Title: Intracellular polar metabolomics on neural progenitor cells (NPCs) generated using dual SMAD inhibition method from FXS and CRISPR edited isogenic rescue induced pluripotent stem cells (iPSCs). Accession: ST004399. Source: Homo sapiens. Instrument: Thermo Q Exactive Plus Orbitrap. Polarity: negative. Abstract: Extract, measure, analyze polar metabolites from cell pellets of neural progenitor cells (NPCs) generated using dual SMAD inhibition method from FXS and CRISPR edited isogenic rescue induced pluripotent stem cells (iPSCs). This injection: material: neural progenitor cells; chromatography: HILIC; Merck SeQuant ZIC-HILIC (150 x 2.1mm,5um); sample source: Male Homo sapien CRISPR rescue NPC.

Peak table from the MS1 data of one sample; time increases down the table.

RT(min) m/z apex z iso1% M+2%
5.33 137.046 1.1e5 - - -
5.33 97.003 1.0e5 - - -
5.33 94.040 9.8e4 - - -
5.33 172.070 9.7e4 - - -
5.33 315.928 8.6e4 - - -
5.33 126.018 8.4e4 - - -
5.33 154.086 8.2e4 - - -
5.33 158.054 7.9e4 - - -
5.33 100.003 7.9e4 - - -
5.33 220.083 7.3e4 - - -
5.33 168.040 6.3e4 - - -
5.33 117.054 6.1e4 - - -
5.35 94.003 2.7e5 - - -
5.35 391.909 1.7e5 - - -
5.35 209.948 1.4e5 - - -
5.35 104.024 1.1e5 - - -
5.35 187.073 6.8e4 - - -
5.38 154.959 7.5e4 - - -
5.38 322.069 4.2e5 1 8 -
5.42 489.034 6.0e5 1 21 12
5.42 567.011 9.0e4 - - -
5.45 117.045 1.2e5 - - -
5.45 126.027 1.2e5 - - -
5.45 201.089 1.1e5 - - -
5.45 172.969 8.7e4 - - -
5.45 122.054 8.1e4 - - -
5.45 154.050 7.9e4 - - -
5.45 180.077 7.3e4 - - -
5.45 181.050 7.0e4 - - -
5.45 299.066 6.7e4 - - -
5.45 419.043 9.9e4 - - -
5.47 217.083 5.1e5 - - -
5.47 121.003 9.2e4 - - -
5.47 338.043 9.0e4 - - -
5.47 143.070 7.6e4 - - -
5.47 93.044 7.5e4 - - -
5.47 74.992 6.9e4 - - -
5.47 108.032 6.6e4 - - -
5.52 196.072 3.6e5 - - -
5.52 275.047 1.8e5 - - -
5.54 430.187 7.0e4 - - -
5.55 515.143 1.1e5 - - -
5.57 85.028 4.6e5 - - -
5.57 427.103 2.4e5 - - -
5.57 448.179 2.3e5 - - -
5.57 434.171 2.0e5 1 20 -
5.57 128.029 1.3e5 - - -
5.57 260.077 8.1e4 - - -
5.57 97.181 7.5e4 - - -
5.57 514.149 1.2e5 - - -
5.57 337.017 8.1e4 - - -
5.59 96.976 6.3e5 - - -
5.59 93.033 5.9e5 - - -
5.59 162.066 4.8e5 - - -
5.59 177.077 4.6e5 - - -
5.59 173.082 3.8e5 - - -
5.59 146.035 3.8e5 - - -
5.59 94.003 3.1e5 - - -
5.59 96.055 3.0e5 - - -
5.59 108.038 2.9e5 - - -
5.59 123.019 2.5e5 - - -
5.59 133.040 2.5e5 - - -
5.59 76.003 2.4e5 - - -
5.59 164.082 2.1e5 - - -
5.59 174.066 2.1e5 - - -
5.59 212.094 2.0e5 - - -
5.59 191.057 2.0e5 - - -
5.59 178.061 1.9e5 - - -
5.59 203.057 1.9e5 - - -
5.59 196.062 1.9e5 - - -
5.59 140.985 1.9e5 - - -
5.59 89.013 1.8e5 - - -
5.59 191.093 1.8e5 - - -
5.59 161.082 1.8e5 - - -
5.59 132.019 1.8e5 - - -
5.59 162.030 1.8e5 - - -
5.59 147.030 1.7e5 - - -
5.59 199.062 1.7e5 - - -
5.59 203.093 1.7e5 - - -
5.59 127.050 1.7e5 - - -
5.59 79.953 1.6e5 - - -
5.59 158.035 1.6e5 - - -
5.59 104.024 1.5e5 - - -
5.59 232.084 1.4e5 - - -
5.59 140.045 1.3e5 - - -
5.59 151.061 1.3e5 - - -
5.59 155.035 1.3e5 - - -
5.59 94.040 1.2e5 - - -
5.59 177.041 1.2e5 - - -
5.59 205.072 1.2e5 - - -
5.59 137.046 1.2e5 - - -
5.59 176.046 1.0e5 - - -
5.59 84.019 9.9e4 - - -
5.59 150.041 9.0e4 - - -
5.59 142.040 9.0e4 - - -
5.59 213.077 8.9e4 - - -
5.59 165.040 8.6e4 - - -
5.59 299.092 8.5e4 - - -
5.59 149.035 7.9e4 - - -
5.59 293.049 7.9e4 - - -
